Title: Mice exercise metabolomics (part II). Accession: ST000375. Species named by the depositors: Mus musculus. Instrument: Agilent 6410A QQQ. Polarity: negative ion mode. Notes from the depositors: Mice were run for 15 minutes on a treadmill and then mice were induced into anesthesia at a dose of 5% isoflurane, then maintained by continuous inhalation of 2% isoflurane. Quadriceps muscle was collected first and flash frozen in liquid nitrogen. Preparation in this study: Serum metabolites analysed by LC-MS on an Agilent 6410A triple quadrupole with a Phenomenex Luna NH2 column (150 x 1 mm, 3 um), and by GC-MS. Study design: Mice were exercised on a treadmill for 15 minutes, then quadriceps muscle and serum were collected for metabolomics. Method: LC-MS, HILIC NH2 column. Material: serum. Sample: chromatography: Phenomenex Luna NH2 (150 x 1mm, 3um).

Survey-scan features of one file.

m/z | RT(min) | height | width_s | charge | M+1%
352.042 | 12.80 | 9.5e2 | 22 | - | -
156.992 | 12.80 | 9.5e2 | 5 | - | -
143.111 | 12.82 | 1.8e3 | 41 | - | -
227.210 | 12.82 | 7.8e2 | 10 | - | -
121.033 | 12.84 | 9.6e2 | 35 | - | -
174.062 | 12.85 | 1.3e3 | 10 | - | -
806.988 | 12.85 | 1.1e3 | 20 | - | -
235.117 | 12.85 | 7.7e2 | 13 | - | -
274.061 | 12.87 | 1.7e3 | 27 | - | -
134.977 | 12.87 | 1.2e3 | 57 | - | -
339.040 | 12.87 | 9.1e2 | 7 | - | -
132.999 | 12.87 | 8.2e2 | 13 | - | -
192.074 | 12.89 | 1.1e3 | 41 | - | -
258.927 | 12.90 | 1.1e3 | 32 | - | -
204.916 | 12.90 | 1.0e3 | 24 | - | -
98.956 | 12.92 | 1.3e3 | 35 | - | -
253.028 | 12.92 | 9.1e2 | 10 | - | -
188.945 | 12.94 | 1.2e3 | 43 | - | -
209.074 | 12.94 | 1.1e3 | 21 | - | -
241.223 | 12.95 | 8.1e2 | 29 | - | -
330.986 | 12.95 | 7.4e2 | 42 | - | -
155.952 | 12.97 | 1.3e3 | 58 | - | -
224.170 | 12.97 | 9.0e2 | 44 | - | -
210.931 | 12.99 | 1.6e3 | 8 | - | -
261.060 | 12.99 | 1.0e3 | 27 | - | -
275.114 | 12.99 | 7.8e2 | 26 | - | -
209.071 | 12.99 | 7.3e2 | 12 | - | -
177.046 | 13.00 | 1.7e3 | 25 | - | -
325.025 | 13.00 | 1.7e3 | 14 | 1 | 36
171.142 | 13.00 | 1.6e3 | 26 | - | -
211.073 | 13.02 | 7.3e2 | 13 | - | -
280.990 | 13.04 | 8.0e2 | 7 | - | -
727.997 | 13.04 | 7.7e2 | 80 | - | -
128.040 | 13.05 | 9.5e2 | 16 | - | -
277.131 | 13.05 | 8.9e2 | 18 | - | -
461.293 | 13.05 | 8.7e2 | 6 | - | -
129.095 | 13.05 | 8.7e2 | 23 | - | -
288.916 | 13.07 | 9.9e2 | 18 | - | -
165.047 | 13.07 | 8.8e2 | 15 | - | -
271.095 | 13.09 | 9.8e2 | 9 | - | -
156.955 | 13.10 | 1.5e3 | 53 | - | -
135.035 | 13.12 | 1.1e3 | 45 | - | -
475.304 | 13.12 | 9.1e2 | 12 | - | -
366.056 | 13.14 | 7.6e2 | 19 | - | -
156.992 | 13.15 | 8.6e2 | 11 | - | -
447.278 | 13.17 | 1.5e3 | 102 | - | -
256.241 | 13.17 | 1.2e3 | 99 | - | -
250.985 | 13.17 | 9.3e2 | 25 | - | -
511.327 | 13.17 | 7.9e2 | 9 | - | -
352.039 | 13.19 | 1.3e3 | 13 | - | -
390.252 | 13.19 | 7.3e2 | 17 | - | -
204.919 | 13.20 | 8.8e2 | 30 | - | -
194.940 | 13.22 | 1.8e3 | 10 | - | -
285.052 | 13.22 | 1.2e3 | 57 | - | -
254.965 | 13.22 | 1.0e3 | 24 | - | -
487.291 | 13.24 | 9.6e2 | 33 | - | -
313.936 | 13.25 | 8.2e2 | 26 | - | -
233.052 | 13.27 | 1.6e3 | 33 | - | -
253.027 | 13.27 | 1.3e3 | 15 | - | -
94.986 | 13.27 | 1.1e3 | 20 | - | -
132.943 | 13.27 | 1.1e3 | 18 | - | -
121.035 | 13.27 | 8.5e2 | 8 | - | -
94.984 | 13.29 | 1.1e3 | 54 | - | -
199.175 | 13.29 | 8.1e2 | 56 | - | -
230.993 | 13.29 | 8.0e2 | 11 | - | -
407.280 | 13.29 | 7.9e2 | 25 | - | -
194.938 | 13.30 | 1.6e3 | 19 | - | -
288.912 | 13.30 | 1.3e3 | 27 | - | -
581.373 | 13.30 | 1.3e3 | 43 | - | -
130.998 | 13.30 | 8.4e2 | 27 | - | -
173.079 | 13.30 | 7.3e2 | 14 | - | -
288.915 | 13.32 | 1.4e3 | 11 | - | -
165.044 | 13.32 | 1.4e3 | 19 | - | -
180.998 | 13.32 | 8.6e2 | 37 | - | -
261.133 | 13.34 | 9.2e2 | 19 | - | -
489.289 | 13.34 | 8.1e2 | 31 | - | -
209.075 | 13.35 | 1.1e3 | 30 | - | -
390.259 | 13.35 | 8.7e2 | 13 | - | -
235.114 | 13.37 | 7.9e2 | 11 | - | -
277.126 | 13.37 | 7.7e2 | 6 | - | -
171.142 | 13.39 | 1.1e3 | 10 | - | -
227.208 | 13.39 | 9.2e2 | 20 | - | -
230.989 | 13.39 | 8.7e2 | 9 | - | -
487.296 | 13.40 | 7.5e2 | 9 | - | -
417.076 | 13.40 | 7.3e2 | 17 | - | -
339.040 | 13.42 | 1.2e3 | 34 | - | -
233.930 | 13.44 | 1.2e3 | 42 | - | -
138.946 | 13.45 | 1.7e3 | 50 | - | -
196.999 | 13.45 | 1.0e3 | 41 | - | -
406.252 | 13.47 | 7.9e2 | 48 | - | -
326.030 | 13.47 | 7.5e2 | 39 | - | -
132.939 | 13.49 | 1.1e3 | 15 | - | -
133.002 | 13.49 | 8.8e2 | 53 | - | -
267.073 | 13.49 | 8.1e2 | 17 | - | -
193.060 | 13.50 | 1.8e3 | 23 | - | -
352.043 | 13.50 | 1.1e3 | 35 | - | -
165.046 | 13.50 | 1.1e3 | 5 | - | -
364.895 | 13.50 | 9.3e2 | 15 | - | -
129.095 | 13.50 | 8.9e2 | 22 | - | -
233.051 | 13.52 | 1.5e3 | 49 | - | -
171.144 | 13.52 | 1.4e3 | 20 | - | -
448.280 | 13.52 | 7.9e2 | 13 | - | -
209.071 | 13.54 | 9.0e2 | 16 | - | -
339.037 | 13.55 | 1.0e3 | 9 | - | -
461.288 | 13.55 | 8.9e2 | 30 | - | -
880.022 | 13.57 | 9.8e2 | 180 | - | -
128.038 | 13.57 | 8.0e2 | 5 | - | -
250.988 | 13.59 | 9.4e2 | 12 | - | -
135.034 | 13.62 | 1.3e3 | 42 | - | -
339.040 | 13.62 | 9.7e2 | 5 | - | -
475.304 | 13.62 | 9.4e2 | 101 | - | -
165.045 | 13.64 | 1.1e3 | 62 | - | -
489.296 | 13.64 | 7.4e2 | 10 | - | -
233.932 | 13.65 | 1.2e3 | 5 | - | -
132.942 | 13.65 | 1.2e3 | 15 | - | -
258.926 | 13.65 | 8.9e2 | 12 | - | -
417.078 | 13.67 | 8.1e2 | 7 | - | -
274.062 | 13.69 | 1.4e3 | 22 | - | -
261.061 | 13.70 | 7.9e2 | 7 | - | -
435.278 | 13.70 | 7.4e2 | 9 | - | -
174.062 | 13.72 | 1.2e3 | 38 | - | -
194.908 | 13.74 | 1.4e3 | 6 | - | -
156.951 | 13.74 | 1.3e3 | 26 | - | -
487.284 | 13.74 | 8.7e2 | 23 | - | -
459.306 | 13.74 | 8.6e2 | 11 | - | -
196.999 | 13.75 | 1.1e3 | 25 | - | -
407.286 | 13.77 | 7.8e2 | 12 | - | -
194.940 | 13.79 | 1.7e3 | 14 | - | -
407.279 | 13.80 | 9.0e2 | 14 | - | -
173.081 | 13.80 | 7.5e2 | 32 | - | -
198.964 | 13.80 | 7.5e2 | 19 | - | -
176.985 | 13.82 | 1.0e3 | 11 | - | -
250.985 | 13.82 | 8.3e2 | 16 | - | -
121.031 | 13.82 | 7.8e2 | 18 | - | -
278.157 | 13.82 | 7.7e2 | 28 | - | -
193.060 | 13.84 | 1.7e3 | 89 | - | -
173.964 | 13.84 | 1.6e3 | 7 | - | -
459.315 | 13.84 | 7.8e2 | 6 | - | -
475.309 | 13.84 | 7.3e2 | 8 | - | -
192.075 | 13.85 | 1.0e3 | 42 | - | -
275.112 | 13.85 | 9.5e2 | 26 | - | -
267.070 | 13.85 | 7.9e2 | 14 | - | -
195.042 | 13.87 | 7.3e2 | 20 | - | -
156.955 | 13.89 | 9.7e2 | 31 | - | -
126.909 | 13.90 | 1.5e3 | 86 | - | -
138.947 | 13.90 | 1.2e3 | 14 | - | -
171.142 | 13.94 | 1.4e3 | 24 | - | -
253.024 | 13.94 | 9.4e2 | 16 | - | -
487.294 | 13.94 | 8.6e2 | 43 | - | -
130.998 | 13.95 | 8.3e2 | 38 | - | -
345.096 | 13.95 | 8.0e2 | 18 | - | -
233.928 | 13.99 | 1.5e3 | 20 | - | -
352.042 | 13.99 | 1.2e3 | 22 | - | -
390.257 | 14.00 | 1.2e3 | 58 | - | -
209.073 | 14.00 | 8.9e2 | 46 | - | -
235.118 | 14.00 | 8.5e2 | 28 | - | -
463.280 | 14.02 | 7.4e2 | 11 | - | -
581.372 | 14.04 | 1.6e3 | 125 | - | -
274.058 | 14.04 | 1.2e3 | 16 | - | -
417.073 | 14.05 | 9.0e2 | 36 | - | -
115.082 | 14.07 | 1.4e3 | 57 | - | -
256.242 | 14.07 | 1.0e3 | 10 | - | -
277.130 | 14.07 | 8.1e2 | 21 | - | -
234.926 | 14.09 | 1.6e3 | 51 | - | -
214.919 | 14.09 | 8.4e2 | 17 | - | -
325.021 | 14.10 | 1.8e3 | 20 | - | -
143.112 | 14.10 | 1.8e3 | 98 | - | -
176.989 | 14.10 | 8.9e2 | 22 | - | -
267.074 | 14.10 | 8.7e2 | 12 | - | -
326.028 | 14.10 | 7.9e2 | 12 | - | -
171.139 | 14.12 | 9.6e2 | 11 | - | -
416.276 | 14.14 | 8.5e2 | 9 | - | -
407.277 | 14.14 | 7.9e2 | 8 | - | -
275.112 | 14.14 | 7.8e2 | 13 | - | -
258.925 | 14.15 | 1.1e3 | 26 | - | -
250.988 | 14.15 | 9.3e2 | 7 | - | -
180.999 | 14.15 | 8.7e2 | 11 | - | -
435.285 | 14.15 | 8.0e2 | 8 | - | -
459.311 | 14.15 | 7.4e2 | 39 | - | -
274.063 | 14.17 | 9.6e2 | 9 | - | -
176.983 | 14.17 | 8.9e2 | 7 | - | -
432.269 | 14.17 | 8.3e2 | 128 | - | -
195.037 | 14.22 | 8.9e2 | 18 | - | -
196.912 | 14.22 | 7.8e2 | 6 | - | -
194.940 | 14.25 | 1.5e3 | 24 | - | -
126.908 | 14.25 | 1.4e3 | 9 | - | -
155.952 | 14.25 | 1.2e3 | 33 | - | -
339.038 | 14.25 | 1.2e3 | 47 | - | -
261.134 | 14.25 | 1.0e3 | 36 | - | -
177.046 | 14.27 | 1.3e3 | 104 | - | -
194.913 | 14.32 | 1.7e3 | 10 | - | -
253.025 | 14.34 | 9.1e2 | 23 | - | -
132.943 | 14.35 | 1.0e3 | 7 | - | -
274.060 | 14.35 | 1.0e3 | 54 | - | -
463.287 | 14.35 | 7.6e2 | 16 | 1 | 34
199.174 | 14.35 | 7.4e2 | 7 | - | -
133.001 | 14.37 | 9.7e2 | 22 | - | -
180.998 | 14.39 | 8.0e2 | 9 | - | -
352.039 | 14.40 | 9.5e2 | 26 | - | -
122.972 | 14.42 | 1.2e3 | 31 | - | -
